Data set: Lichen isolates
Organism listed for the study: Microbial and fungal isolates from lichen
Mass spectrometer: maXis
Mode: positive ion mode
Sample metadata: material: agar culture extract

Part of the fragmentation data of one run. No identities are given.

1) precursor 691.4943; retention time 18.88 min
95.088 → 11, 136.117 → 8, 165.162 → 8, 197.184 → 9, 211.084 → 10, 214.140 → 8, 249.930 → 9, 355.049 → 8, 357.077 → 9, 372.237 → 9, 385.225 → 9, 431.071 → 8, 443.993 → 8, 456.434 → 8, 475.131 → 8, 492.072 → 8, 505.339 → 8, 516.392 → 7, 522.129 → 8, 531.466 → 8, 549.490 → 73, 549.548 → 15, 550.481 → 15, 552.538 → 9, 553.353 → 9, 585.498 → 8, 594.703 → 7, 630.732 → 7, 646.965 → 10, 687.437 → 11, 687.515 → 7, 688.445 → 10, 688.541 → 8, 689.455 → 9, 689.524 → 11, 691.494 → 100

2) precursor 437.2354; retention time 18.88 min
109.038 → 10, 145.132 → 11, 146.157 → 8, 230.032 → 9, 239.153 → 9, 258.047 → 8, 283.275 → 7, 284.845 → 8, 289.090 → 7, 302.296 → 8, 310.963 → 7, 315.292 → 8, 319.290 → 8, 334.238 → 9, 334.722 → 9, 339.282 → 8, 339.352 → 7, 347.929 → 7, 357.353 → 13, 359.365 → 10, 371.170 → 8, 373.343 → 11, 374.244 → 8, 375.326 → 8, 392.318 → 8, 395.403 → 7, 399.243 → 7, 421.354 → 10, 423.387 → 9, 435.248 → 5, 437.235 → 100

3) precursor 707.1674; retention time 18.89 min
102.068 → 5, 117.089 → 5, 121.081 → 7, 142.932 → 5, 167.052 → 6, 175.140 → 6, 186.120 → 6, 222.993 → 5, 223.059 → 6, 224.060 → 6, 257.114 → 6, 265.180 → 5, 282.696 → 6, 321.235 → 5, 335.189 → 5, 341.805 → 6, 356.081 → 5, 372.102 → 10, 393.218 → 5, 415.276 → 6, 447.115 → 7, 499.211 → 5, 517.401 → 6, 554.997 → 6, 571.306 → 5, 596.699 → 6, 615.075 → 6, 625.196 → 5, 633.589 → 6, 647.375 → 5, 687.483 → 6, 691.677 → 5, 702.814 → 6, 705.470 → 64, 705.578 → 5, 707.172 → 100

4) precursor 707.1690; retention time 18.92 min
90.904 → 8, 129.990 → 8, 156.150 → 9, 178.941 → 8, 218.935 → 8, 227.036 → 8, 286.154 → 8, 302.920 → 9, 328.121 → 10, 335.991 → 8, 337.145 → 10, 344.250 → 11, 372.095 → 8, 391.236 → 8, 398.135 → 8, 409.344 → 8, 417.230 → 9, 417.368 → 8, 427.242 → 9, 435.065 → 10, 446.118 → 8, 447.106 → 8, 454.179 → 8, 485.197 → 8, 507.490 → 10, 541.137 → 8, 548.411 → 8, 576.499 → 8, 600.469 → 9, 639.792 → 8, 656.406 → 8, 668.536 → 9, 703.660 → 8, 704.844 → 11, 705.473 → 73, 707.168 → 100

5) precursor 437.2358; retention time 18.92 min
101.079 → 14, 144.036 → 14, 156.013 → 15, 162.995 → 11, 211.249 → 15, 257.737 → 12, 265.970 → 16, 266.917 → 12, 277.172 → 15, 283.292 → 15, 283.319 → 12, 294.933 → 12, 301.290 → 13, 302.791 → 14, 315.154 → 12, 315.299 → 20, 327.354 → 16, 349.179 → 11, 357.354 → 50, 358.354 → 12, 359.360 → 16, 371.132 → 11, 373.182 → 11, 375.373 → 11, 379.304 → 10, 393.194 → 15, 397.250 → 14, 416.231 → 14, 419.269 → 16, 421.363 → 30, 422.376 → 12, 429.499 → 14, 434.090 → 12, 434.226 → 12, 435.355 → 11, 437.233 → 100

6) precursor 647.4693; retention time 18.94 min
173.076 → 6, 186.946 → 4, 200.127 → 6, 201.938 → 4, 212.997 → 5, 217.105 → 15, 219.831 → 5, 249.176 → 4, 314.225 → 5, 323.913 → 4, 333.130 → 5, 339.990 → 5, 340.350 → 4, 365.019 → 4, 368.143 → 5, 428.130 → 4, 435.521 → 5, 441.305 → 4, 445.685 → 5, 495.337 → 5, 544.517 → 4, 546.162 → 4, 576.487 → 10, 588.454 → 5, 595.864 → 5, 629.579 → 3, 633.454 → 4, 644.495 → 3, 645.499 → 12, 647.468 → 100

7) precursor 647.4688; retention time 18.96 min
207.196 → 2, 215.125 → 2, 217.104 → 3, 218.098 → 2, 231.026 → 2, 265.958 → 2, 268.258 → 2, 291.229 → 2, 306.895 → 2, 326.968 → 2, 362.930 → 2, 368.082 → 2, 398.667 → 2, 403.042 → 2, 442.317 → 2, 503.377 → 2, 512.077 → 2, 565.924 → 2, 588.482 → 2, 589.168 → 2, 611.029 → 2, 615.568 → 2, 616.685 → 2, 628.499 → 2, 628.544 → 2, 629.592 → 2, 633.571 → 2, 641.332 → 2, 644.481 → 2, 644.552 → 4, 644.596 → 2, 645.300 → 2, 645.412 → 2, 645.481 → 3, 645.501 → 3, 647.470 → 100

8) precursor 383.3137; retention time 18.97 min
99.049 → 9, 214.968 → 8, 216.933 → 8, 270.813 → 6, 278.947 → 7, 285.214 → 6, 290.981 → 6, 296.188 → 8, 318.164 → 6, 338.329 → 9, 343.124 → 7, 344.131 → 6, 372.213 → 8, 379.467 → 6, 381.269 → 7, 383.312 → 100

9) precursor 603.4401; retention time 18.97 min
120.987 → 9, 150.970 → 11, 152.051 → 8, 158.128 → 9, 159.080 → 8, 173.078 → 18, 185.116 → 8, 235.922 → 10, 241.222 → 12, 314.229 → 10, 315.157 → 8, 353.098 → 8, 354.914 → 9, 365.277 → 8, 371.158 → 10, 376.330 → 10, 384.239 → 9, 385.157 → 8, 397.222 → 8, 431.257 → 11, 437.271 → 8, 441.313 → 9, 444.295 → 9, 455.275 → 10, 456.094 → 8, 456.263 → 9, 491.944 → 10, 495.354 → 9, 498.126 → 8, 542.558 → 9, 557.481 → 9, 569.409 → 8, 599.868 → 10, 601.460 → 23, 601.881 → 11, 603.440 → 100

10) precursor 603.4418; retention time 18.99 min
115.078 → 4, 120.998 → 4, 129.986 → 3, 160.986 → 4, 173.080 → 15, 182.018 → 5, 183.062 → 4, 185.114 → 5, 195.007 → 4, 200.090 → 4, 278.791 → 3, 293.097 → 4, 369.370 → 4, 386.025 → 4, 408.785 → 4, 412.111 → 4, 433.364 → 4, 435.920 → 4, 456.285 → 6, 457.268 → 4, 466.817 → 4, 479.270 → 4, 495.899 → 3, 499.389 → 4, 519.092 → 4, 537.411 → 4, 541.609 → 4, 549.283 → 4, 589.555 → 5, 591.451 → 4, 597.682 → 4, 600.475 → 3, 600.606 → 4, 601.432 → 4, 601.480 → 7, 603.445 → 100

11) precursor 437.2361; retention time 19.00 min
79.875 → 12, 129.990 → 10, 142.131 → 12, 149.020 → 11, 172.880 → 11, 173.069 → 10, 177.976 → 12, 189.053 → 14, 218.108 → 11, 238.086 → 12, 240.265 → 12, 245.211 → 15, 267.291 → 9, 315.305 → 16, 316.310 → 9, 329.240 → 9, 339.337 → 9, 352.982 → 11, 353.113 → 11, 357.361 → 13, 358.360 → 11, 368.801 → 10, 371.155 → 12, 376.141 → 10, 380.321 → 10, 388.861 → 10, 395.000 → 10, 417.250 → 9, 418.267 → 11, 419.391 → 11, 421.364 → 13, 422.350 → 9, 427.118 → 10, 435.298 → 10, 435.396 → 11, 437.235 → 100

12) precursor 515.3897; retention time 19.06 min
109.102 → 3, 133.069 → 4, 137.134 → 3, 148.955 → 3, 173.079 → 3, 195.074 → 3, 214.093 → 3, 235.058 → 3, 248.949 → 3, 274.920 → 3, 283.781 → 3, 328.878 → 3, 337.020 → 3, 341.698 → 3, 360.749 → 4, 365.958 → 4, 409.203 → 3, 417.148 → 3, 421.938 → 4, 429.119 → 3, 432.105 → 3, 439.225 → 4, 443.825 → 3, 451.001 → 3, 457.289 → 3, 458.775 → 3, 458.831 → 3, 459.219 → 3, 478.333 → 3, 478.555 → 3, 495.429 → 3, 496.386 → 3, 513.019 → 3, 513.309 → 3, 513.381 → 5, 515.390 → 100

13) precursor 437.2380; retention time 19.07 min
125.064 → 18, 142.126 → 18, 149.132 → 18, 156.132 → 20, 157.141 → 16, 183.207 → 19, 184.889 → 19, 185.108 → 19, 226.152 → 17, 265.972 → 17, 279.097 → 18, 283.284 → 27, 300.268 → 21, 302.292 → 18, 304.747 → 17, 325.864 → 18, 339.275 → 17, 339.333 → 32, 357.356 → 55, 358.354 → 38, 369.978 → 16, 372.087 → 17, 374.945 → 19, 376.256 → 19, 381.292 → 16, 399.315 → 21, 402.327 → 20, 412.725 → 19, 421.276 → 20, 421.366 → 44, 422.359 → 20, 430.138 → 16, 433.819 → 20, 434.213 → 22, 434.280 → 17, 437.233 → 100

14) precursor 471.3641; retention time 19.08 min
143.072 → 4, 162.122 → 3, 192.182 → 4, 202.770 → 4, 217.103 → 3, 218.119 → 4, 221.136 → 6, 224.964 → 3, 226.939 → 3, 232.981 → 4, 259.051 → 4, 265.971 → 4, 290.017 → 4, 302.911 → 5, 303.147 → 4, 311.145 → 3, 328.249 → 3, 330.685 → 3, 358.224 → 3, 374.809 → 3, 398.427 → 4, 406.938 → 3, 407.368 → 4, 413.242 → 3, 434.071 → 4, 446.402 → 4, 447.278 → 3, 466.536 → 3, 468.270 → 4, 469.328 → 10, 469.387 → 6, 471.362 → 100

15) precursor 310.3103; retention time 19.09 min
53.057 → 6, 145.019 → 5, 155.081 → 4, 175.021 → 6, 177.938 → 6, 184.163 → 5, 199.189 → 5, 212.233 → 4, 215.157 → 5, 217.176 → 5, 226.216 → 10, 240.231 → 9, 254.246 → 4, 268.261 → 5, 268.299 → 26, 269.299 → 12, 307.704 → 5, 308.163 → 9, 310.308 → 100

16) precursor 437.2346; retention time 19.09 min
91.971 → 14, 112.899 → 11, 113.088 → 12, 150.101 → 13, 151.144 → 13, 155.123 → 12, 156.074 → 12, 183.136 → 11, 210.116 → 14, 227.053 → 11, 227.077 → 13, 251.205 → 11, 283.137 → 12, 283.275 → 10, 287.838 → 12, 299.271 → 11, 301.299 → 14, 313.146 → 14, 315.305 → 16, 319.293 → 12, 327.223 → 12, 339.337 → 21, 352.114 → 13, 353.344 → 12, 357.226 → 10, 357.351 → 22, 358.356 → 17, 377.716 → 14, 392.790 → 11, 398.300 → 10, 415.429 → 10, 420.381 → 11, 429.901 → 10, 434.436 → 11, 435.324 → 10, 437.231 → 100

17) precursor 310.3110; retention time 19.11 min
111.113 → 6, 142.124 → 6, 142.157 → 8, 170.153 → 6, 176.158 → 7, 184.196 → 6, 195.112 → 5, 196.117 → 8, 201.112 → 7, 227.221 → 8, 230.083 → 7, 240.156 → 6, 246.265 → 7, 247.187 → 6, 248.167 → 6, 268.295 → 37, 269.302 → 17, 307.156 → 6, 308.168 → 9, 308.231 → 14, 310.307 → 100

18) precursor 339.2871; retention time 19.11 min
164.975 → 4, 173.907 → 5, 175.947 → 5, 189.129 → 5, 210.809 → 4, 210.959 → 4, 218.048 → 4, 245.223 → 5, 284.290 → 4, 299.144 → 6, 301.140 → 6, 337.135 → 14, 337.315 → 9, 339.284 → 100

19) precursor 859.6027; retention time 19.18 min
136.120 → 8, 170.999 → 5, 186.033 → 6, 189.056 → 6, 199.097 → 6, 226.943 → 5, 269.799 → 6, 296.154 → 5, 312.147 → 6, 315.161 → 10, 339.194 → 6, 341.302 → 6, 374.094 → 6, 385.235 → 8, 402.971 → 6, 425.766 → 6, 428.246 → 6, 436.315 → 6, 439.201 → 5, 440.494 → 7, 441.197 → 6, 441.297 → 100, 442.298 → 60, 444.312 → 6, 469.327 → 5, 483.217 → 5, 576.379 → 7, 696.561 → 5, 696.671 → 6, 720.682 → 5, 816.210 → 6, 839.805 → 7, 855.207 → 8, 856.181 → 13, 857.207 → 18, 857.395 → 6

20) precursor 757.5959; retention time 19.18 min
47.901 → 6, 113.099 → 8, 170.952 → 7, 179.788 → 9, 184.881 → 6, 204.930 → 6, 214.971 → 6, 231.096 → 6, 255.152 → 7, 265.141 → 8, 275.072 → 7, 293.707 → 8, 301.204 → 6, 309.372 → 6, 336.151 → 7, 337.097 → 6, 338.096 → 6, 339.287 → 100, 339.345 → 9, 340.291 → 25, 346.313 → 6, 364.247 → 6, 369.171 → 6, 441.294 → 22, 463.387 → 7, 467.384 → 6, 469.310 → 8, 491.146 → 6, 493.124 → 6, 565.536 → 6, 685.600 → 7, 717.938 → 6, 725.568 → 7, 745.578 → 6, 754.441 → 7, 755.718 → 7

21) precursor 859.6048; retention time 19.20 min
122.927 → 4, 146.117 → 6, 149.066 → 4, 161.133 → 5, 172.993 → 7, 193.089 → 5, 201.119 → 5, 305.220 → 5, 313.023 → 5, 315.159 → 10, 337.145 → 6, 350.261 → 5, 370.837 → 6, 385.407 → 5, 387.191 → 5, 399.192 → 5, 439.238 → 5, 440.127 → 5, 441.299 → 100, 442.303 → 26, 443.311 → 10, 507.256 → 5, 515.054 → 5, 537.282 → 5, 573.463 → 5, 591.465 → 5, 595.368 → 5, 613.600 → 5, 758.064 → 5, 793.529 → 5, 801.651 → 5, 827.793 → 5, 856.215 → 6, 856.804 → 6, 857.192 → 7, 857.763 → 5

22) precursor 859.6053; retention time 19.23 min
159.125 → 5, 184.975 → 6, 203.057 → 6, 217.112 → 6, 261.128 → 5, 291.919 → 6, 293.188 → 5, 296.819 → 4, 329.141 → 5, 337.126 → 5, 358.997 → 6, 371.166 → 5, 372.229 → 4, 403.437 → 6, 406.305 → 5, 408.325 → 5, 441.297 → 100, 442.299 → 32, 443.304 → 9, 443.896 → 5, 444.284 → 5, 455.316 → 7, 456.263 → 5, 486.986 → 4, 504.247 → 5, 533.404 → 5, 790.525 → 4, 793.387 → 4, 793.500 → 5, 837.970 → 5, 855.221 → 5, 855.743 → 5, 856.199 → 8, 856.275 → 5, 857.198 → 19, 857.607 → 7

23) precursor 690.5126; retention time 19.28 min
115.073 → 18, 165.928 → 20, 173.077 → 30, 175.035 → 21, 179.132 → 21, 195.803 → 19, 237.000 → 19, 244.162 → 22, 268.258 → 23, 272.171 → 19, 272.920 → 18, 304.744 → 17, 315.942 → 17, 391.318 → 23, 396.282 → 18, 405.243 → 19, 442.033 → 17, 480.704 → 17, 487.980 → 18, 501.423 → 21, 519.182 → 17, 519.368 → 19, 534.849 → 21, 535.300 → 19, 549.446 → 19, 549.485 → 25, 550.468 → 30, 551.514 → 17, 591.586 → 19, 670.451 → 20, 679.391 → 18, 686.441 → 19, 687.437 → 66, 688.455 → 17, 688.608 → 19, 690.520 → 100

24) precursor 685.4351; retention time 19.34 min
125.128 → 8, 158.977 → 8, 173.074 → 7, 177.103 → 9, 189.050 → 8, 191.058 → 8, 219.112 → 11, 225.114 → 7, 231.138 → 8, 267.158 → 7, 280.992 → 6, 297.086 → 7, 323.999 → 7, 329.247 → 7, 339.146 → 8, 350.198 → 7, 353.075 → 6, 358.067 → 7, 372.959 → 7, 401.230 → 7, 407.441 → 7, 410.267 → 8, 450.399 → 8, 549.495 → 6, 599.815 → 10, 601.112 → 7, 609.397 → 7, 632.302 → 7, 636.925 → 7, 665.564 → 7, 671.545 → 8, 680.221 → 7, 682.942 → 7, 683.440 → 16, 683.575 → 7, 685.434 → 100

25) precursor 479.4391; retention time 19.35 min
84.911 → 8, 113.043 → 9, 125.106 → 7, 136.050 → 8, 155.055 → 9, 199.148 → 10, 200.927 → 10, 224.837 → 8, 225.142 → 11, 227.258 → 7, 303.297 → 8, 321.325 → 23, 341.301 → 9, 366.770 → 9, 367.018 → 8, 374.829 → 7, 382.291 → 8, 382.868 → 7, 400.242 → 10, 420.333 → 7, 421.191 → 10, 421.361 → 12, 422.748 → 8, 439.138 → 9, 441.296 → 49, 441.359 → 11, 442.321 → 15, 461.428 → 69, 462.435 → 29, 463.382 → 8, 463.422 → 11, 477.183 → 9, 477.282 → 7, 477.330 → 11, 477.402 → 9, 479.436 → 100

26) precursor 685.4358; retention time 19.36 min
149.139 → 8, 166.960 → 7, 173.077 → 10, 175.138 → 5, 197.981 → 5, 236.993 → 5, 258.971 → 5, 265.173 → 6, 297.268 → 5, 309.210 → 6, 329.174 → 6, 332.929 → 5, 360.050 → 6, 403.357 → 6, 457.969 → 8, 458.907 → 8, 467.405 → 5, 479.953 → 6, 483.373 → 7, 489.360 → 5, 549.490 → 9, 562.363 → 7, 577.482 → 5, 582.419 → 6, 595.595 → 6, 599.044 → 6, 606.991 → 6, 609.858 → 5, 681.399 → 6, 681.944 → 6, 683.041 → 6, 683.382 → 7, 683.426 → 8, 683.632 → 6, 683.715 → 6, 685.433 → 100

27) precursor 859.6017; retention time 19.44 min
125.086 → 12, 190.053 → 9, 197.114 → 11, 204.987 → 9, 288.224 → 8, 317.047 → 7, 331.275 → 8, 337.137 → 7, 340.287 → 7, 343.146 → 9, 369.898 → 8, 386.188 → 7, 429.234 → 8, 439.277 → 9, 441.299 → 100, 442.300 → 27, 442.878 → 10, 443.270 → 8, 456.187 → 8, 469.240 → 8, 475.395 → 7, 575.454 → 7, 606.339 → 9, 683.380 → 9, 690.051 → 8, 695.525 → 7, 735.470 → 10, 764.576 → 7, 796.637 → 8, 797.401 → 7, 826.813 → 8, 838.760 → 10, 855.575 → 7, 856.176 → 7, 856.759 → 8, 857.714 → 13

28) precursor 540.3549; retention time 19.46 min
52.012 → 4, 107.968 → 4, 111.084 → 5, 135.000 → 4, 153.053 → 4, 175.043 → 6, 188.107 → 5, 256.960 → 4, 265.958 → 5, 282.284 → 4, 300.244 → 5, 307.868 → 5, 315.175 → 4, 321.089 → 5, 356.918 → 5, 371.154 → 6, 374.848 → 4, 401.285 → 5, 405.118 → 4, 409.790 → 4, 433.110 → 4, 441.296 → 34, 442.300 → 10, 443.313 → 8, 454.191 → 4, 455.307 → 4, 466.231 → 4, 495.672 → 4, 516.233 → 4, 529.367 → 4, 530.374 → 4, 537.487 → 4, 537.547 → 5, 537.592 → 6, 537.880 → 4, 540.352 → 100

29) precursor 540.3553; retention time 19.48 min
122.093 → 4, 125.095 → 4, 174.073 → 8, 213.081 → 6, 217.099 → 6, 226.956 → 8, 236.164 → 5, 254.142 → 5, 257.277 → 4, 263.162 → 7, 270.270 → 5, 272.263 → 6, 282.278 → 5, 284.301 → 6, 298.870 → 4, 302.923 → 6, 315.957 → 5, 339.983 → 5, 356.761 → 6, 359.024 → 6, 371.161 → 7, 391.200 → 5, 435.903 → 5, 441.301 → 20, 442.304 → 5, 457.017 → 6, 457.319 → 5, 495.368 → 6, 536.581 → 4, 537.330 → 5, 537.408 → 9, 537.549 → 6, 538.274 → 5, 538.348 → 4, 538.581 → 5, 540.355 → 100

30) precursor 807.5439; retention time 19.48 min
146.123 → 14, 147.124 → 7, 150.130 → 10, 177.066 → 9, 189.143 → 11, 226.955 → 9, 228.875 → 7, 233.170 → 8, 243.947 → 11, 273.177 → 9, 309.138 → 7, 385.245 → 6, 386.236 → 9, 394.312 → 8, 398.338 → 10, 403.318 → 10, 441.313 → 8, 467.264 → 7, 489.071 → 9, 563.413 → 8, 571.478 → 7, 629.488 → 8, 635.104 → 10, 641.459 → 8, 715.173 → 7, 723.742 → 7, 789.000 → 7, 804.516 → 7, 804.684 → 6, 805.554 → 6, 805.623 → 8, 807.542 → 100

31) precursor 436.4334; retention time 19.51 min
92.944 → 30, 97.101 → 33, 130.988 → 36, 149.019 → 37, 157.078 → 31, 197.984 → 38, 198.018 → 46, 200.194 → 41, 244.825 → 38, 256.132 → 34, 259.994 → 44, 266.927 → 42, 278.157 → 34, 279.140 → 53, 320.309 → 42, 327.055 → 47, 340.339 → 36, 357.348 → 100, 358.358 → 59, 359.356 → 23, 365.247 → 40, 371.161 → 32, 413.454 → 47, 420.721 → 37, 421.355 → 25, 430.320 → 35, 431.402 → 32, 433.223 → 31, 434.236 → 57, 436.430 → 65

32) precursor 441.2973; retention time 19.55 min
133.070 → 4, 172.117 → 4, 177.159 → 4, 188.829 → 4, 197.967 → 4, 214.922 → 4, 217.139 → 4, 277.746 → 3, 278.021 → 5, 321.867 → 4, 330.371 → 4, 335.306 → 5, 337.152 → 4, 356.938 → 4, 359.017 → 4, 362.036 → 4, 383.316 → 4, 400.952 → 3, 401.155 → 5, 408.161 → 4, 421.361 → 4, 424.277 → 4, 433.476 → 5, 436.103 → 5, 438.236 → 3, 438.415 → 10, 439.380 → 10, 439.420 → 3, 441.299 → 100

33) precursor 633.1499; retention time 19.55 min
151.022 → 4, 173.071 → 4, 218.111 → 5, 218.935 → 6, 223.083 → 5, 236.159 → 4, 250.176 → 4, 274.930 → 4, 291.236 → 4, 337.152 → 4, 343.017 → 5, 358.060 → 4, 369.267 → 4, 371.113 → 4, 375.296 → 4, 389.117 → 4, 402.939 → 4, 407.374 → 3, 441.293 → 3, 447.128 → 3, 474.234 → 4, 485.881 → 4, 495.838 → 3, 543.375 → 4, 546.265 → 4, 575.396 → 4, 582.305 → 4, 585.605 → 4, 613.512 → 4, 613.557 → 4, 621.033 → 4, 624.610 → 4, 629.546 → 4, 631.328 → 4, 631.441 → 25, 633.152 → 100

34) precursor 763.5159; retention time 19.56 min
120.967 → 8, 152.862 → 11, 188.807 → 8, 207.184 → 9, 227.075 → 7, 243.208 → 8, 265.965 → 15, 275.121 → 7, 278.064 → 8, 279.303 → 7, 299.094 → 8, 301.194 → 10, 307.244 → 10, 341.269 → 10, 387.227 → 7, 487.312 → 9, 527.149 → 7, 552.338 → 8, 553.358 → 8, 554.858 → 8, 579.370 → 8, 589.401 → 8, 593.792 → 8, 603.534 → 18, 607.366 → 10, 625.515 → 8, 626.486 → 7, 636.338 → 8, 669.653 → 10, 684.433 → 8, 693.586 → 8, 741.552 → 7, 759.702 → 8, 761.279 → 9, 761.589 → 8, 763.516 → 100

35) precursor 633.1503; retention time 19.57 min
173.079 → 3, 191.152 → 3, 217.110 → 3, 221.157 → 3, 225.054 → 4, 226.951 → 3, 277.258 → 3, 297.282 → 4, 301.064 → 3, 301.159 → 3, 311.220 → 3, 326.979 → 3, 355.075 → 5, 359.039 → 3, 359.217 → 3, 371.099 → 5, 448.113 → 3, 457.149 → 3, 473.155 → 3, 477.090 → 3, 486.315 → 3, 490.926 → 3, 498.806 → 3, 523.923 → 3, 547.358 → 3, 548.010 → 3, 573.482 → 3, 575.003 → 3, 613.586 → 3, 626.213 → 3, 629.553 → 5, 630.597 → 4, 630.982 → 3, 631.202 → 3, 631.434 → 17, 633.149 → 100

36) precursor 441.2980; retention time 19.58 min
175.038 → 4, 181.940 → 6, 197.167 → 4, 203.202 → 4, 210.094 → 5, 218.967 → 5, 239.162 → 4, 241.773 → 5, 265.962 → 4, 271.089 → 4, 291.882 → 4, 297.900 → 4, 301.141 → 4, 315.154 → 7, 316.856 → 6, 322.331 → 4, 337.145 → 5, 337.773 → 5, 349.208 → 4, 359.322 → 4, 359.348 → 4, 371.176 → 4, 374.186 → 5, 375.311 → 4, 375.998 → 5, 379.231 → 4, 421.357 → 5, 438.238 → 7, 438.292 → 4, 438.329 → 4, 438.418 → 14, 439.200 → 4, 439.244 → 5, 439.320 → 7, 439.420 → 4, 441.298 → 100

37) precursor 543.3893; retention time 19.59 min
173.079 → 10, 186.125 → 12, 187.197 → 10, 203.063 → 9, 217.101 → 11, 238.876 → 7, 267.972 → 7, 287.333 → 9, 294.181 → 8, 307.910 → 8, 314.804 → 7, 336.243 → 7, 346.921 → 7, 372.156 → 11, 373.044 → 8, 441.307 → 5, 474.823 → 7, 482.683 → 8, 482.953 → 7, 483.265 → 8, 497.385 → 13, 503.315 → 8, 506.101 → 11, 507.351 → 7, 524.488 → 12, 540.368 → 10, 540.530 → 7, 540.882 → 6, 541.380 → 13, 543.384 → 100

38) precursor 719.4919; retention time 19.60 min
156.956 → 11, 157.126 → 12, 181.951 → 7, 205.084 → 10, 217.100 → 11, 217.188 → 8, 226.957 → 10, 265.964 → 7, 290.292 → 7, 302.140 → 8, 313.217 → 9, 361.014 → 9, 363.935 → 9, 379.246 → 8, 385.239 → 14, 392.906 → 8, 426.311 → 10, 429.329 → 9, 439.212 → 10, 461.781 → 7, 474.345 → 10, 482.302 → 7, 548.559 → 9, 628.669 → 10, 631.116 → 8, 634.153 → 9, 638.784 → 9, 663.453 → 8, 700.542 → 7, 715.619 → 7, 716.477 → 8, 717.452 → 7, 717.505 → 10, 717.628 → 9, 717.782 → 10, 719.488 → 100

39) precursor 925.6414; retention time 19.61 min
107.964 → 10, 122.099 → 9, 146.114 → 10, 226.951 → 12, 261.129 → 17, 263.139 → 10, 295.274 → 11, 297.845 → 11, 305.008 → 9, 309.200 → 12, 359.925 → 9, 376.994 → 9, 385.192 → 14, 405.888 → 8, 420.325 → 9, 450.306 → 9, 509.540 → 10, 512.820 → 10, 539.294 → 9, 583.467 → 10, 635.474 → 11, 668.138 → 9, 677.977 → 12, 723.028 → 9, 788.534 → 9, 789.995 → 14, 799.966 → 10, 810.000 → 10, 920.746 → 9, 921.760 → 8, 922.011 → 100, 923.008 → 22, 923.580 → 9, 923.781 → 10, 924.007 → 9, 925.642 → 75

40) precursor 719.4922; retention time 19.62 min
154.965 → 7, 175.153 → 6, 185.113 → 8, 214.157 → 6, 248.296 → 6, 253.067 → 5, 265.965 → 6, 301.148 → 5, 304.098 → 6, 306.170 → 6, 356.201 → 5, 362.926 → 6, 420.884 → 6, 429.881 → 5, 433.889 → 7, 441.289 → 5, 455.188 → 5, 479.953 → 6, 495.263 → 10, 525.344 → 8, 555.236 → 7, 556.428 → 5, 556.982 → 6, 562.368 → 6, 583.875 → 5, 591.392 → 6, 607.388 → 5, 653.063 → 5, 663.430 → 5, 700.583 → 5, 714.049 → 6, 716.654 → 7, 717.265 → 5, 717.616 → 8, 717.661 → 6, 719.490 → 100
